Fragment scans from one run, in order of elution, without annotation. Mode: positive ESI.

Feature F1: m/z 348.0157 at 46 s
(60.963 0.055);(80.052 0.051);(108.073 0.067);(117.987 0.118);(212.041 1.000);(330.939 0.056)

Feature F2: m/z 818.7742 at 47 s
(106.950 0.075);(122.924 1.000);(174.938 0.166);(190.912 0.354);(206.886 0.072);(234.988 0.065);(242.925 0.489);(258.899 0.741);(274.874 0.220);(326.887 0.077);(378.901 0.097);(394.875 0.237);(410.849 0.083);(462.864 0.147)

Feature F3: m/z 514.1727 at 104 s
(158.013 0.029);(181.018 0.059);(186.008 0.171);(197.037 0.029);(199.016 0.030);(200.036 0.027);(215.048 0.026);(240.056 1.000);(241.063 0.469);(242.071 0.048);(259.074 0.072);(285.054 0.106);(385.132 0.027);(427.165 0.104)

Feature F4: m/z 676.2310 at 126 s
(88.039 0.110);(148.060 0.103);(247.129 0.208);(269.078 0.050);(287.088 0.332);(297.072 0.070);(315.083 1.000);(331.078 0.157);(359.072 0.566);(386.120 0.411);(402.112 0.063);(412.101 0.056);(430.110 0.404);(439.180 0.050)

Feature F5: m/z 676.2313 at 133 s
(88.039 0.112);(148.060 0.097);(172.060 0.060);(247.128 0.205);(279.063 0.055);(287.087 0.341);(297.072 0.054);(304.094 0.056);(315.082 1.000);(331.078 0.113);(359.071 0.292);(386.119 0.588);(430.110 0.212);(485.190 0.047)

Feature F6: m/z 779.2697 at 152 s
(195.110 0.097);(287.074 0.266);(305.084 0.025);(344.044 0.023);(383.144 0.089);(419.116 1.000);(419.181 0.040);(437.127 0.119);(456.788 0.021);(607.149 0.332);(625.160 0.076);(779.271 0.244)

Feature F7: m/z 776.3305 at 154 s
(87.055 0.032);(157.133 1.000);(175.144 0.810);(245.077 0.025);(327.155 0.076);(345.166 0.390);(363.177 0.032)

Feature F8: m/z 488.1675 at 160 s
(70.065 0.063);(86.096 0.033);(152.032 0.044);(179.116 0.037);(197.126 1.000);(202.998 0.034);(227.102 0.104);(268.024 0.031);(286.036 0.147);(314.031 0.085);(332.041 0.663);(339.119 0.047);(359.124 0.076);(488.167 0.308)

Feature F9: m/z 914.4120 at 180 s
(115.087 0.095);(198.124 0.144);(226.119 0.929);(245.081 0.104);(245.114 0.924);(314.099 0.207);(332.109 0.109);(355.163 0.062);(427.185 0.088);(453.195 0.049);(470.226 1.000);(670.309 0.088);(817.411 0.048);(914.422 0.048)

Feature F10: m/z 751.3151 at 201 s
(86.096 0.050);(127.142 0.033);(197.129 0.167);(215.140 0.107);(217.898 0.038);(225.123 0.068);(258.209 0.039);(279.135 1.000);(340.152 0.070);(349.153 0.049);(394.163 0.064);(409.173 0.066);(473.188 0.052);(504.754 0.062)

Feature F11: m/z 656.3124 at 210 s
(93.975 0.020);(210.132 0.024);(212.053 0.028);(254.992 0.024);(265.117 0.036);(283.127 0.231);(291.289 0.022);(300.367 0.021);(302.987 0.027);(325.137 0.104);(354.164 1.000);(354.214 0.036)

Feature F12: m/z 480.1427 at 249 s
(167.948 0.067);(209.079 0.069);(225.110 0.265);(236.982 0.056);(252.005 0.096);(253.013 0.061);(278.022 0.224);(279.030 0.271);(296.032 1.000);(297.040 0.488);(308.032 0.089);(352.058 0.331);(436.116 0.094);(480.143 0.283)

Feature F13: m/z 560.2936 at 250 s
(86.096 0.041);(88.039 0.034);(127.086 0.026);(142.087 0.026);(169.098 0.036);(187.108 1.000);(215.103 0.379);(231.098 0.029);(231.171 0.071);(312.119 0.028);(330.130 0.505);(342.166 0.028);(401.202 0.053);(429.198 0.069)

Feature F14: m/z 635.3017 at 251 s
(217.118 0.104);(252.095 0.109);(314.171 0.354);(378.201 0.322);(406.196 0.271);(423.221 0.102);(424.205 0.126);(449.237 0.137);(475.216 0.093);(492.243 0.175);(520.239 0.089);(521.221 0.156);(538.248 0.348);(635.301 1.000)

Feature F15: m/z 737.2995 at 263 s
(88.040 0.077);(120.083 0.550);(143.120 0.063);(162.094 1.000);(190.089 0.593);(203.070 0.187);(231.065 0.229);(247.133 0.117);(302.104 0.239);(305.119 0.395);(392.151 0.095);(420.148 0.920);(491.187 0.890);(590.252 0.075)

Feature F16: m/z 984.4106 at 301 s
(259.092 0.043);(261.107 0.855);(262.111 0.270);(388.057 0.037);(473.120 0.046);(500.227 0.033);(501.117 0.060);(502.122 0.048);(529.149 0.109);(530.155 0.837);(531.159 0.874);(553.142 0.050);(768.273 0.297);(769.276 1.000)

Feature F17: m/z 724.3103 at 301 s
(209.082 0.066);(239.129 0.054);(292.043 0.052);(293.050 0.041);(310.053 0.206);(311.061 0.147);(366.080 0.144);(450.140 0.112);(462.175 0.030);(479.143 0.243);(507.172 0.022);(508.093 0.037);(508.183 1.000)

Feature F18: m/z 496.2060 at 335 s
(77.024 0.043);(173.022 0.114);(198.052 0.858);(216.063 1.000);(216.085 0.074);(232.152 0.052);(282.803 0.056)

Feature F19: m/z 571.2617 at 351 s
(73.942 0.043);(122.092 0.042);(128.071 0.654);(173.093 0.212);(192.104 0.083);(209.095 0.055);(211.088 0.113);(229.201 0.051);(239.081 0.092);(255.099 0.184);(291.121 1.000);(400.458 0.041);(475.208 0.046)

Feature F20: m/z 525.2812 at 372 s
(141.067 1.000);(227.105 0.055);(253.166 0.036);(325.179 0.104);(525.285 0.125)

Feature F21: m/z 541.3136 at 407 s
(141.066 1.000);(155.010 0.049);(159.077 0.024);(283.130 0.030);(299.258 0.029);(325.176 0.112);(343.186 0.029);(541.312 0.176)

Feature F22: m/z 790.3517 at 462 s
(98.048 0.047);(109.146 0.061);(125.902 0.064);(143.087 0.115);(153.071 0.083);(171.082 1.000);(226.124 0.610);(254.119 0.477);(271.168 0.379);(309.733 0.093);(586.282 0.323)

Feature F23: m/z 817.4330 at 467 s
(247.094 0.233);(304.728 0.065);(403.671 0.086);(409.223 0.339);(423.681 0.081);(431.206 1.000);(431.267 0.099)

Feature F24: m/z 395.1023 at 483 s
(71.049 0.029);(80.114 0.029);(83.049 0.143);(88.991 0.032);(117.010 0.091);(135.021 0.039);(149.901 0.035);(165.031 0.181);(175.016 0.212);(239.126 1.000);(321.030 0.032);(331.132 0.079)

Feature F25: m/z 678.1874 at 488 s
(171.080 0.193);(172.083 0.085);(226.122 0.145);(227.127 0.083);(267.883 0.080);(299.258 1.000);(305.899 0.718);(306.907 0.723);(319.914 0.067);(323.909 0.177);(324.917 0.076);(361.925 0.531);(379.935 0.147);(586.140 0.093)

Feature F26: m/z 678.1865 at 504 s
(171.080 0.089);(267.883 0.058);(268.891 0.052);(285.896 0.050);(299.258 1.000);(305.899 0.497);(306.907 0.564);(319.915 0.068);(323.910 0.424);(324.917 0.195);(361.925 0.577);(362.932 0.051);(379.936 0.152);(586.143 0.087)

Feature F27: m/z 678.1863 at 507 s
(81.069 0.041);(267.884 0.048);(268.889 0.055);(285.894 0.064);(289.905 0.046);(299.220 0.045);(299.259 1.000);(305.899 0.479);(306.907 0.608);(323.910 0.421);(324.918 0.226);(361.925 0.511);(379.937 0.213);(586.139 0.103)

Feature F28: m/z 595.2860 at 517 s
(176.994 0.167);(203.054 0.141);(265.010 0.390);(283.021 1.000);(301.018 0.070);(313.276 0.906);(353.268 0.071);(357.056 0.074);(415.226 0.696);(415.274 0.054);(433.235 0.139);(595.292 0.517)

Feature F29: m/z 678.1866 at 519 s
(95.085 0.047);(267.886 0.050);(268.890 0.077);(289.905 0.065);(299.259 1.000);(305.900 0.508);(306.908 0.673);(319.917 0.071);(323.910 0.458);(324.918 0.191);(348.918 0.047);(361.926 0.585);(379.937 0.168);(586.141 0.098)

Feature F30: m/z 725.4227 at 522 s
(141.068 1.000);(159.078 0.031);(283.132 0.026);(325.182 0.094);(339.197 0.111);(509.292 0.036)

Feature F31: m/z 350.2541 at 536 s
(75.026 0.053);(77.962 0.047);(87.062 0.243);(91.021 0.149);(105.073 0.432);(109.031 0.220);(115.094 0.774);(117.073 0.052);(133.104 0.924);(135.084 0.209);(143.089 0.621);(156.121 0.067);(171.120 1.000);(218.156 0.050)

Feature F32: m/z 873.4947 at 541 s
(114.134 0.024);(127.075 0.021);(128.915 0.022);(239.125 0.041);(243.097 0.042);(261.107 0.352);(267.091 0.031);(271.703 0.028);(437.251 0.461);(459.233 1.000);(475.087 0.032);(525.205 0.031);(539.150 0.031)

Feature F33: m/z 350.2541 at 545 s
(77.042 0.049);(87.062 0.239);(91.021 0.178);(105.073 0.483);(107.052 0.080);(109.031 0.159);(115.093 0.799);(117.073 0.041);(133.104 0.937);(135.083 0.240);(143.089 0.593);(156.120 0.049);(171.120 1.000);(218.157 0.066)

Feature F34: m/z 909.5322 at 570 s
(109.926 0.070);(141.066 0.818);(149.848 0.054);(211.215 0.073);(219.903 0.065);(246.284 0.070);(339.195 0.075);(405.813 0.068);(412.332 0.071);(489.220 0.080);(603.281 0.069);(633.708 0.072);(771.060 0.077);(909.531 1.000)

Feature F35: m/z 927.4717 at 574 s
(104.999 0.052);(132.885 0.062);(143.086 0.224);(171.081 1.000);(183.149 0.169);(226.123 0.777);(254.118 0.641);(343.166 0.510);(391.811 0.088);(401.210 0.100);(549.297 0.364);(820.414 0.681);(838.426 0.203)

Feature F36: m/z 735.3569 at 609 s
(98.978 0.092);(98.986 0.653);(109.031 0.111);(127.042 0.044);(155.014 0.029);(163.064 0.062);(173.025 0.379);(261.009 0.039);(261.043 0.502);(335.011 0.033);(335.032 0.064);(335.082 1.000);(383.289 0.077);(401.300 0.031)

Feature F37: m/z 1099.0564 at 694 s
(559.517 0.371);(560.521 0.982);(561.524 1.000);(562.527 0.357)

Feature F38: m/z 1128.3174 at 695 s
(149.045 0.418);(167.056 0.119);(221.085 0.568);(225.044 0.367);(239.095 0.445);(281.052 0.336);(285.011 0.274);(299.063 0.689);(341.019 0.246);(344.977 0.151);(355.070 1.000);(359.029 0.571);(415.038 0.232);(429.090 0.482)

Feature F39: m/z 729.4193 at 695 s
(89.061 0.832);(99.883 0.305);(181.125 0.322);(199.838 0.268);(207.103 0.924);(225.274 0.341);(347.190 0.530);(361.204 0.551);(391.216 0.741);(405.233 1.000);(531.300 0.529);(545.317 0.907)

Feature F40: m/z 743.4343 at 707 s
(89.060 0.059);(207.102 0.321);(221.119 0.537);(347.189 0.440);(361.204 0.603);(375.220 0.111);(391.217 0.202);(405.232 1.000);(419.249 0.405);(502.463 0.054);(531.304 0.096);(545.318 0.782);(559.334 0.447);(603.360 0.161)

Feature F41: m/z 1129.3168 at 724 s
(149.045 0.524);(221.085 0.658);(225.044 0.489);(239.096 0.471);(281.053 0.333);(281.296 0.337);(282.281 0.767);(299.063 0.819);(310.312 0.736);(355.071 0.923);(356.071 0.372);(359.029 0.522);(429.091 0.408);(565.569 1.000)

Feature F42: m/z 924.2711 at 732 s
(149.045 0.139);(167.055 0.052);(223.064 0.136);(225.043 0.100);(268.979 0.118);(281.052 0.180);(285.010 0.382);(299.062 0.385);(341.018 0.163);(355.070 1.000);(359.029 0.471);(371.101 0.282);(429.090 0.307);(445.121 0.077)

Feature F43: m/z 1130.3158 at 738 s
(149.046 0.635);(221.087 0.728);(225.045 0.551);(239.097 0.536);(281.054 0.385);(285.013 0.341);(299.065 0.787);(300.066 0.283);(355.073 1.000);(356.074 0.382);(357.070 0.361);(359.032 0.647);(429.093 0.424);(431.091 0.261)

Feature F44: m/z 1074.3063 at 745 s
(281.053 0.134);(285.010 0.271);(286.011 0.198);(299.063 0.504);(301.060 0.142);(341.017 0.141);(355.071 1.000);(356.071 0.444);(357.069 0.407);(359.028 0.416);(360.029 0.224);(361.028 0.214);(371.102 0.165);(431.090 0.226)

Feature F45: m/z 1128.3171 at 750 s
(149.046 0.560);(221.086 0.741);(225.045 0.428);(239.097 0.571);(281.054 0.407);(285.013 0.317);(299.065 0.827);(300.066 0.305);(355.073 1.000);(356.074 0.407);(357.071 0.365);(359.031 0.654);(360.032 0.270);(429.093 0.424)

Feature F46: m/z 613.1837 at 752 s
(91.057 0.324);(149.045 0.309);(221.084 0.265);(222.085 0.241);(285.010 0.248);(286.010 0.267);(287.008 0.286);(299.061 0.206);(300.062 0.213);(301.060 0.228);(355.069 0.378);(356.070 0.792);(357.068 0.977);(358.068 1.000)

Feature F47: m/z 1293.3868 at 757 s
(149.045 0.187);(225.044 0.172);(268.978 0.130);(281.052 0.224);(285.011 0.488);(299.063 0.450);(341.019 0.208);(355.070 1.000);(356.071 0.328);(359.029 0.651);(360.029 0.191);(371.104 0.157);(429.091 0.335);(430.093 0.151)

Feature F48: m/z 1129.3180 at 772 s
(149.045 0.720);(221.085 0.789);(225.044 0.545);(239.095 0.631);(281.053 0.391);(299.062 1.000);(300.063 0.540);(355.070 0.906);(356.071 0.613);(357.068 0.568);(359.029 0.645);(429.090 0.392);(430.092 0.401);(431.088 0.410)

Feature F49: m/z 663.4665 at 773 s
(89.060 0.014);(89.978 0.008);(133.088 0.008);(327.079 0.013);(383.145 0.071);(439.208 0.151);(495.271 0.289);(551.335 0.144);(551.419 0.010);(599.140 0.007);(607.398 0.092);(627.249 0.007);(663.471 1.000)

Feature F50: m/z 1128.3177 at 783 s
(149.045 0.412);(167.055 0.161);(221.085 0.562);(225.043 0.384);(239.095 0.455);(281.052 0.340);(285.010 0.300);(299.062 0.696);(341.018 0.221);(344.977 0.142);(355.070 1.000);(359.029 0.562);(415.038 0.158);(429.089 0.538)

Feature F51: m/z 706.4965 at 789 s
(383.147 0.089);(439.211 0.359);(495.149 0.025);(495.190 0.037);(495.275 1.000);(551.339 0.564);(607.402 0.435);(663.465 0.304)

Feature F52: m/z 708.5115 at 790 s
(383.148 0.090);(439.211 0.380);(495.149 0.026);(495.189 0.034);(495.275 1.000);(551.339 0.597);(607.402 0.466);(663.466 0.411);(708.512 0.030)

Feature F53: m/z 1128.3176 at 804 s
(149.045 0.424);(167.055 0.162);(221.084 0.583);(225.043 0.420);(239.095 0.483);(281.051 0.377);(285.010 0.271);(295.104 0.141);(299.062 0.771);(341.018 0.241);(355.069 1.000);(359.028 0.573);(415.036 0.188);(429.088 0.590)

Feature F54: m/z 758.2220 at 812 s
(149.045 0.445);(167.055 0.178);(221.084 0.230);(225.043 0.197);(239.095 0.263);(281.051 0.534);(299.062 1.000);(341.018 0.203);(344.976 0.281);(355.070 0.318);(359.028 0.593);(415.037 0.292);(429.089 0.290);(503.108 0.257)

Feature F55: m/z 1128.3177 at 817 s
(149.045 0.433);(167.056 0.165);(221.085 0.568);(225.043 0.392);(239.095 0.415);(281.052 0.333);(285.010 0.284);(299.062 0.733);(341.018 0.171);(344.976 0.155);(355.070 1.000);(359.029 0.569);(415.037 0.178);(429.089 0.542)

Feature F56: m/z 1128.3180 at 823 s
(149.045 0.442);(167.056 0.138);(221.085 0.562);(225.043 0.366);(239.095 0.474);(281.052 0.375);(285.010 0.264);(299.062 0.781);(341.018 0.203);(344.976 0.140);(355.070 1.000);(359.028 0.611);(415.037 0.159);(429.089 0.524)

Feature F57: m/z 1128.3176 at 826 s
(149.045 0.658);(221.085 0.731);(225.043 0.557);(239.095 0.600);(281.052 0.421);(285.010 0.387);(299.062 0.885);(300.063 0.322);(355.070 1.000);(356.070 0.384);(357.068 0.422);(359.028 0.609);(429.090 0.518);(431.088 0.318)

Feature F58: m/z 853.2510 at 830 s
(223.064 0.266);(285.011 0.588);(286.011 0.340);(287.008 0.283);(299.063 0.472);(300.064 0.339);(355.071 0.875);(356.071 1.000);(357.069 0.965);(358.069 0.537);(359.029 0.285);(360.030 0.371);(361.027 0.386);(372.103 0.268)

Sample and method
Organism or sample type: Amycolatopsis japonicum
Instrument: Orbitrap ID-X
Preparation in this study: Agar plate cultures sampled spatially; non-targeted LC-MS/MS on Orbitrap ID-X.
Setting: agar plate
Data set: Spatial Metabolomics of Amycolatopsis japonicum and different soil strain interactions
